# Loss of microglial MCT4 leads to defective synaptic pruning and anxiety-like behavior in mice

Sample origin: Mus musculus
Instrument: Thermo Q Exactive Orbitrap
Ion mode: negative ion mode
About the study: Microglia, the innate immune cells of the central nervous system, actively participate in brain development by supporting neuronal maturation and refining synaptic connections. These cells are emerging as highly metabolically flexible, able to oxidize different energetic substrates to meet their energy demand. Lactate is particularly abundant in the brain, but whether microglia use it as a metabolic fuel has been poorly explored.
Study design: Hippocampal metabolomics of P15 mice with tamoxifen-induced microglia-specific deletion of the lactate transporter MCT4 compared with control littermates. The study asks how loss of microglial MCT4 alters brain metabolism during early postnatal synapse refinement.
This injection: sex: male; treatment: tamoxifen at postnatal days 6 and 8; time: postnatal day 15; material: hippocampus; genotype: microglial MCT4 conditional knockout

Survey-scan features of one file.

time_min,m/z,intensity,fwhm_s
0.26,177.040,2.9e3,6
0.27,116.923,7.0e3,10
0.27,169.122,4.8e3,7
0.27,113.987,3.3e3,22
0.27,180.965,3.0e3,4
0.27,151.061,2.8e3,7
0.28,91.029,6.1e4,4
0.28,156.040,4.0e3,10
0.29,82.016,3.7e3,18
0.30,234.980,3.1e3,11
0.30,186.876,3.0e3,4
0.30,213.149,2.9e3,9
0.31,91.029,6.0e4,2
0.31,102.955,4.1e3,16
0.31,83.026,3.8e3,7
0.31,100.022,3.6e3,22
0.31,118.031,3.2e3,4
0.31,114.038,3.2e3,16
0.32,84.989,8.6e4,24
0.32,302.963,3.3e3,8
0.33,99.005,7.1e4,8
0.33,161.912,4.2e3,25
0.33,76.010,3.1e3,8
0.34,115.002,3.6e3,5
0.35,238.912,3.5e3,8
0.35,218.963,2.9e3,3
0.36,187.071,3.5e3,11
0.36,166.956,2.8e3,9
0.37,91.029,6.0e4,12
0.37,121.940,4.4e3,28
0.37,278.908,3.6e3,27
0.37,186.899,2.8e3,4
0.37,100.998,5.7e4,12
0.37,232.869,3.9e3,17
0.37,213.934,3.4e3,11
0.37,136.039,3.3e3,10
0.37,184.072,3.3e3,12
0.37,75.018,3.2e3,3
0.38,274.883,5.5e3,29
0.38,108.055,3.5e3,7
0.38,289.945,3.4e3,13
0.38,214.948,2.8e3,6
0.39,179.056,4.0e3,18
0.39,142.974,3.9e3,10
0.39,233.867,3.8e3,20
0.39,120.922,3.6e3,8
0.39,83.031,3.5e3,3
0.39,146.965,2.7e3,5
0.40,95.979,6.6e4,8
0.40,176.933,4.0e3,21
0.40,171.076,3.7e3,6
0.40,299.098,3.2e3,8
0.40,303.961,3.2e3,13
0.40,241.217,3.2e3,20
0.40,339.927,2.9e3,6
0.40,102.054,2.8e3,19
0.41,116.024,4.1e3,20
0.41,146.027,3.6e3,10
0.41,130.058,3.4e3,11
0.41,138.909,3.4e3,11
0.41,288.947,3.3e3,8
0.41,293.891,3.3e3,13
0.41,76.010,3.2e3,4
0.41,183.102,3.1e3,12
0.41,157.050,2.9e3,8
0.41,325.912,2.9e3,8
0.41,104.017,2.7e3,6
0.42,99.924,9.5e3,23
0.42,93.945,4.6e3,26
0.42,106.917,3.8e3,20
0.42,142.981,3.7e3,10
0.42,222.961,3.6e3,14
0.42,137.023,3.2e3,26
0.42,184.895,3.2e3,18
0.43,130.982,4.1e3,11
0.43,175.995,3.5e3,17
0.43,115.002,3.2e3,6
0.43,168.040,2.6e3,3
0.44,194.981,4.1e3,11
0.45,207.941,2.0e4,26
0.45,228.964,6.9e3,12
0.45,144.922,6.0e3,9
0.45,189.974,6.0e3,9
0.45,212.936,4.3e3,27
0.45,307.907,3.8e3,6
0.45,118.013,3.6e3,4
0.45,167.070,3.5e3,5
0.45,114.055,3.3e3,8
0.45,208.949,3.3e3,5
0.45,106.013,3.3e3,11
0.45,192.948,3.1e3,5
0.45,302.963,2.9e3,4
0.46,106.927,1.0e4,13
0.46,193.926,5.2e3,26
0.48,201.025,3.0e4,15
0.48,187.009,2.0e4,15
0.48,150.937,1.4e4,10
0.48,172.993,1.1e4,9
0.48,242.979,6.5e3,7
0.48,116.923,6.2e3,9
0.48,186.953,3.7e3,3
0.48,102.932,2.7e3,3
0.49,132.980,5.8e4,10
0.49,224.938,1.4e4,10
0.49,222.976,8.3e3,16
0.49,144.998,6.5e3,10
0.49,184.937,5.0e3,6
0.49,134.959,4.6e3,13
0.49,180.965,4.4e3,10
0.49,189.979,4.3e3,8
0.49,178.932,4.3e3,18
0.49,162.953,3.6e3,19
0.49,91.920,3.6e3,16
0.49,171.019,3.5e3,4
0.49,174.991,1.0e5,10
0.49,146.960,6.8e4,10
0.49,118.965,4.7e4,10
0.49,238.954,2.0e4,11
0.49,196.943,2.0e4,10
0.49,210.958,1.9e4,8
0.49,252.969,1.2e4,10
0.49,172.885,8.3e3,8
0.49,220.995,7.6e3,8
0.49,270.975,6.7e3,7
0.49,208.960,5.1e3,13
0.49,256.959,4.8e3,10
0.49,158.977,4.6e3,12
0.49,190.929,4.0e3,9
0.49,256.995,3.9e3,3
0.49,192.928,3.6e3,14
0.50,342.044,5.4e4,2
0.50,299.006,4.1e3,12
0.51,403.008,8.9e4,1
0.51,216.051,5.5e4,3
0.51,370.055,4.2e4,2
0.51,240.051,2.0e4,2
0.51,244.046,1.7e4,2
0.51,128.526,1.4e4,2
0.52,289.067,5.1e4,2
0.52,229.998,3.8e4,3
0.52,201.561,3.7e4,2
0.52,200.055,3.5e4,2
0.52,755.073,3.1e4,2
0.52,271.057,1.9e4,2
0.52,257.993,9.3e4,2
0.52,242.027,7.0e4,2
0.52,462.066,6.2e4,2
0.52,500.112,4.9e4,2
0.52,478.131,4.8e4,2
0.52,405.008,3.6e4,2
0.52,276.963,3.5e4,2
0.52,353.004,3.4e4,2
0.52,320.978,2.4e4,3
0.52,121.518,1.5e4,2
0.52,108.036,1.5e4,2
0.53,562.083,9.4e4,1
0.53,330.044,7.6e4,2
0.53,256.043,7.3e4,2
0.53,137.039,7.2e4,2
0.53,232.939,7.2e4,2
0.53,479.108,7.0e4,1
0.53,182.995,6.4e4,2
0.53,184.985,6.2e4,2
0.53,435.118,5.9e4,1
0.53,290.979,5.9e4,2
0.53,159.984,5.2e4,2
0.53,293.990,5.0e4,1
0.53,281.044,4.9e4,2
0.53,151.525,4.6e4,1
0.53,67.343,4.1e4,2
0.53,406.006,4.0e4,1
0.53,604.068,3.9e4,2
0.53,401.050,3.4e4,2
0.53,214.968,3.4e4,2
0.53,210.028,3.3e4,2
0.53,175.998,3.3e4,3
0.53,628.055,3.2e4,1
0.53,230.981,3.0e4,2
0.53,271.971,3.0e4,2
0.53,204.050,2.3e4,1
0.53,306.040,2.2e4,1
0.53,376.042,2.2e4,1
0.53,535.035,2.1e4,1
0.53,633.126,1.9e4,1
0.53,494.046,1.8e4,2
0.53,407.004,1.8e4,1
0.53,249.952,1.7e4,2
0.54,421.987,9.3e4,2
0.54,145.049,9.2e4,2
0.54,387.035,8.5e4,2
0.54,456.052,7.1e4,1
0.54,306.066,6.9e4,3
0.54,289.981,6.4e4,2
0.54,231.061,5.6e4,2
0.54,236.023,4.5e4,2
0.54,205.035,4.4e4,3
0.54,98.954,3.5e4,3
0.54,536.068,2.6e4,2
0.54,99.044,2.2e4,2
0.54,243.062,2.1e4,1
